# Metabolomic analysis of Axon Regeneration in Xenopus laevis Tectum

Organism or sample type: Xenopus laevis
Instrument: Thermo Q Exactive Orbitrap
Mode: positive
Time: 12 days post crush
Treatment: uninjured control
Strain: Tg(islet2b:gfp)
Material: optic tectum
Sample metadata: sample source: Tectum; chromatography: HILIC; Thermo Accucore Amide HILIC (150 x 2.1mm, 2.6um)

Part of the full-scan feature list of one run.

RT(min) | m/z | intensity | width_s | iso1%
1.13 | 867.5230 | 4.5e5 | 6 | 73
1.13 | 280.2992 | 4.5e5 | 6 | -
1.13 | 449.3475 | 4.4e5 | 6 | -
1.13 | 545.2444 | 4.4e5 | 6 | -
1.13 | 386.2373 | 4.3e5 | 6 | -
1.13 | 573.2965 | 4.2e5 | 7 | -
1.13 | 721.3472 | 4.2e5 | 5 | -
1.13 | 71.0820 | 4.1e5 | 6 | -
1.13 | 807.4044 | 4.1e5 | 5 | -
1.13 | 674.5029 | 4.1e5 | 6 | 15
1.13 | 524.3149 | 4.1e5 | 7 | -
1.13 | 539.2452 | 4.0e5 | 7 | -
1.13 | 169.1696 | 4.0e5 | 6 | -
1.13 | 281.1097 | 3.9e5 | 5 | -
1.13 | 297.1050 | 3.8e5 | 7 | -
1.13 | 148.9932 | 3.8e5 | 7 | -
1.13 | 319.1146 | 3.8e5 | 6 | -
1.13 | 196.2055 | 3.8e5 | 6 | -
1.13 | 416.2841 | 3.8e5 | 6 | -
1.13 | 434.2656 | 3.8e5 | 5 | -
1.13 | 312.3616 | 3.8e5 | 5 | -
1.13 | 708.5085 | 3.7e5 | 5 | -
1.13 | 466.4093 | 3.7e5 | 5 | -
1.13 | 678.4773 | 3.6e5 | 6 | -
1.13 | 400.3046 | 3.6e5 | 5 | -
1.13 | 527.3102 | 3.6e5 | 6 | -
1.13 | 367.1036 | 3.5e5 | 5 | -
1.13 | 496.4193 | 3.5e5 | 6 | -
1.13 | 182.1900 | 3.4e5 | 6 | -
1.13 | 621.4159 | 3.3e5 | 6 | -
1.13 | 452.3934 | 3.3e5 | 6 | -
1.13 | 405.0522 | 3.3e5 | 7 | -
1.13 | 401.2655 | 3.2e5 | 8 | -
1.13 | 120.0808 | 3.2e5 | 5 | -
1.16 | 651.4066 | 6.9e5 | 6 | 67
1.16 | 357.2601 | 6.6e5 | 5 | -
1.16 | 773.4432 | 6.2e5 | 5 | -
1.16 | 723.4634 | 4.5e5 | 7 | -
1.16 | 165.1383 | 4.4e5 | 6 | -
1.16 | 87.0921 | 3.9e5 | 3 | -
1.16 | 387.0861 | 3.8e5 | 5 | -
1.16 | 284.3371 | 3.8e5 | 6 | -
1.16 | 439.2210 | 3.6e5 | 5 | -
1.16 | 121.0162 | 3.6e5 | 3 | -
1.16 | 342.1007 | 3.6e5 | 3 | -
1.16 | 698.5331 | 3.4e5 | 5 | -
1.16 | 660.4875 | 3.2e5 | 5 | -
1.16 | 295.1004 | 3.2e5 | 4 | -
1.16 | 411.1608 | 2.4e5 | 5 | -
1.16 | 540.4453 | 2.3e5 | 5 | -
1.16 | 786.4735 | 2.3e5 | 5 | 34
1.16 | 663.4634 | 2.2e5 | 3 | -
1.16 | 649.4476 | 2.1e5 | 5 | -
1.16 | 796.5393 | 2.1e5 | 5 | -
1.16 | 634.4498 | 2.0e5 | 5 | -
1.16 | 704.5130 | 1.9e5 | 6 | -
1.16 | 746.5596 | 1.9e5 | 6 | -
1.16 | 590.4235 | 1.8e5 | 7 | -
1.16 | 776.5708 | 1.8e5 | 6 | -
1.16 | 501.3747 | 1.8e5 | 5 | -
1.16 | 276.2678 | 1.7e5 | 7 | -
1.16 | 860.6634 | 1.7e5 | 7 | -
1.16 | 628.4969 | 1.5e5 | 7 | -
1.16 | 352.1811 | 1.4e5 | 8 | -
1.18 | 437.1923 | 1.3e6 | 5 | 28
1.18 | 212.1487 | 1.1e6 | 7 | -
1.18 | 431.2456 | 8.8e5 | 6 | -
1.18 | 473.2633 | 6.3e5 | 5 | -
1.18 | 518.3090 | 5.2e5 | 5 | -
1.18 | 199.1006 | 5.2e5 | 6 | -
1.18 | 547.2782 | 5.0e5 | 6 | -
1.18 | 591.4056 | 4.7e5 | 6 | -
1.18 | 752.5133 | 4.5e5 | 7 | 32
1.18 | 680.4784 | 4.0e5 | 5 | 43
1.18 | 699.4243 | 3.3e5 | 5 | -
1.18 | 91.0544 | 3.3e5 | 3 | -
1.18 | 474.2895 | 3.1e5 | 4 | -
1.18 | 587.4539 | 3.0e5 | 5 | -
1.18 | 240.1798 | 2.8e5 | 6 | -
1.18 | 631.4801 | 2.5e5 | 5 | -
1.18 | 732.5446 | 2.2e5 | 6 | -
1.18 | 460.2530 | 2.2e5 | 5 | -
1.18 | 573.4386 | 2.2e5 | 6 | -
1.18 | 265.0785 | 2.1e5 | 6 | -
1.18 | 350.3255 | 2.1e5 | 3 | -
1.18 | 660.5850 | 2.1e5 | 5 | -
1.18 | 444.3071 | 2.0e5 | 7 | -
1.18 | 700.4193 | 2.0e5 | 6 | -
1.18 | 635.4314 | 1.9e5 | 6 | -
1.18 | 372.2217 | 1.8e5 | 6 | -
1.18 | 722.5023 | 1.8e5 | 6 | -
1.18 | 173.0780 | 1.8e5 | 6 | -
1.18 | 313.0816 | 1.8e5 | 9 | -
1.18 | 422.3827 | 1.8e5 | 6 | -
1.18 | 358.2423 | 1.7e5 | 4 | -
1.18 | 718.5286 | 1.7e5 | 6 | -
1.18 | 766.5284 | 1.7e5 | 7 | -
1.25 | 123.0551 | 4.7e5 | 4 | -
1.25 | 118.0861 | 1.7e5 | 4 | -
1.25 | 233.0777 | 1.6e5 | 4 | -
1.27 | 256.1745 | 1.3e6 | 9 | 10
1.27 | 349.1819 | 1.2e6 | 4 | -
1.27 | 393.2079 | 9.6e5 | 4 | 18
1.27 | 353.1440 | 8.0e5 | 4 | 29
1.27 | 409.1819 | 7.9e5 | 4 | -
1.27 | 621.4380 | 3.1e5 | 4 | 14
1.27 | 372.2577 | 3.0e5 | 4 | -
1.27 | 665.4642 | 2.7e5 | 4 | -
1.27 | 440.4082 | 2.5e5 | 3 | -
1.27 | 306.1592 | 2.3e5 | 8 | -
1.27 | 416.2838 | 2.1e5 | 4 | -
1.27 | 660.4867 | 1.9e5 | 4 | 22
1.27 | 709.4897 | 1.7e5 | 4 | -
1.27 | 699.4247 | 1.7e5 | 4 | -
1.27 | 347.3125 | 1.7e5 | 3 | -
1.27 | 366.1592 | 1.6e5 | 3 | -
1.27 | 449.3471 | 1.5e5 | 4 | -
1.27 | 75.1002 | 1.3e5 | 7 | -
1.27 | 645.4954 | 1.2e5 | 16 | -
1.27 | 387.0856 | 1.2e5 | 3 | -
1.27 | 584.4709 | 1.1e5 | 4 | -
1.27 | 744.4441 | 1.0e5 | 4 | -
1.27 | 504.2994 | 1.0e5 | 5 | -
1.27 | 617.4645 | 1.0e5 | 4 | -
1.27 | 446.2578 | 9.9e4 | 6 | -
1.27 | 562.3412 | 9.7e4 | 4 | -
1.27 | 271.2734 | 9.7e4 | 4 | -
1.32 | 79.9901 | 1.3e6 | 4 | -
1.32 | 105.1104 | 1.1e6 | 4 | -
1.32 | 88.1124 | 1.0e6 | 4 | -
1.32 | 180.0584 | 9.9e5 | 4 | 12
1.32 | 146.1171 | 9.7e5 | 4 | -
1.32 | 277.1038 | 5.8e5 | 4 | 14
1.32 | 453.2079 | 4.3e5 | 6 | -
1.32 | 497.2340 | 3.2e5 | 4 | -
1.32 | 95.0606 | 2.5e5 | 4 | -
1.32 | 541.2602 | 2.5e5 | 4 | -
1.32 | 641.3637 | 2.3e5 | 4 | -
1.32 | 553.3117 | 2.3e5 | 4 | -
1.32 | 597.3376 | 2.2e5 | 4 | 45
1.32 | 121.0161 | 2.1e5 | 5 | -
1.32 | 87.0920 | 2.0e5 | 4 | -
1.32 | 587.2728 | 2.0e5 | 4 | -
1.32 | 220.0895 | 1.9e5 | 4 | -
1.32 | 585.2864 | 1.8e5 | 4 | -
1.32 | 675.3246 | 1.8e5 | 4 | -
1.32 | 398.2400 | 1.7e5 | 5 | -
1.32 | 685.3899 | 1.7e5 | 4 | -
1.32 | 591.3849 | 1.7e5 | 4 | -
1.32 | 296.2937 | 1.4e5 | 4 | -
1.32 | 509.2857 | 1.4e5 | 4 | -
1.32 | 233.0778 | 1.3e5 | 4 | -
1.32 | 479.3575 | 1.3e5 | 5 | -
1.32 | 134.0790 | 1.3e5 | 5 | -
1.32 | 719.3504 | 1.2e5 | 5 | -
1.32 | 322.1333 | 1.2e5 | 4 | -
1.32 | 144.9817 | 1.1e5 | 5 | -
1.32 | 461.2708 | 1.1e5 | 5 | -
1.32 | 494.3150 | 9.8e4 | 4 | -
1.32 | 729.4159 | 9.4e4 | 4 | -
1.46 | 79.9901 | 1.1e6 | 4 | -
1.46 | 121.0160 | 1.5e5 | 5 | -
1.48 | 212.1486 | 1.5e6 | 4 | -
1.48 | 263.0880 | 1.4e6 | 4 | 16
1.48 | 318.2911 | 1.4e6 | 4 | 17
1.48 | 233.2005 | 1.3e6 | 4 | 11
1.48 | 105.1104 | 1.2e6 | 4 | -
1.48 | 195.1222 | 1.2e6 | 4 | -
1.48 | 282.3146 | 1.2e6 | 4 | 21
1.48 | 353.1441 | 1.1e6 | 4 | 25
1.48 | 532.3824 | 1.0e6 | 4 | 26
1.48 | 576.4085 | 1.0e6 | 4 | 30
1.48 | 88.1124 | 9.6e5 | 4 | -
1.48 | 346.3092 | 9.6e5 | 4 | 28
1.48 | 610.3696 | 9.4e5 | 4 | 28
1.48 | 460.2675 | 9.3e5 | 3 | 28
1.48 | 372.2579 | 9.2e5 | 4 | 14
1.48 | 118.1226 | 9.2e5 | 4 | -
1.48 | 393.2845 | 9.0e5 | 4 | 23
1.48 | 123.0551 | 8.9e5 | 4 | -
1.48 | 497.2341 | 8.7e5 | 4 | 23
1.48 | 440.4083 | 8.5e5 | 4 | 28
1.48 | 620.4347 | 8.4e5 | 4 | 35
1.48 | 488.3563 | 8.4e5 | 4 | 26
1.48 | 240.1798 | 8.3e5 | 4 | -
1.48 | 566.3435 | 8.0e5 | 4 | 32
1.48 | 118.0862 | 7.7e5 | 4 | -
1.48 | 421.3158 | 7.6e5 | 4 | 27
1.48 | 125.1071 | 7.5e5 | 4 | -
1.48 | 654.3955 | 7.3e5 | 4 | 37
1.48 | 522.3175 | 7.2e5 | 4 | 33
1.48 | 324.1500 | 7.1e5 | 4 | 22
1.48 | 482.4035 | 6.9e5 | 4 | 17
1.48 | 273.1662 | 6.7e5 | 4 | -
1.48 | 430.2421 | 6.6e5 | 4 | 13
1.48 | 203.1748 | 6.6e5 | 4 | -
1.48 | 483.1637 | 6.5e5 | 3 | 23
1.48 | 228.2679 | 6.1e5 | 4 | 17
1.48 | 208.1173 | 6.1e5 | 4 | -
1.48 | 698.4217 | 6.0e5 | 4 | 34
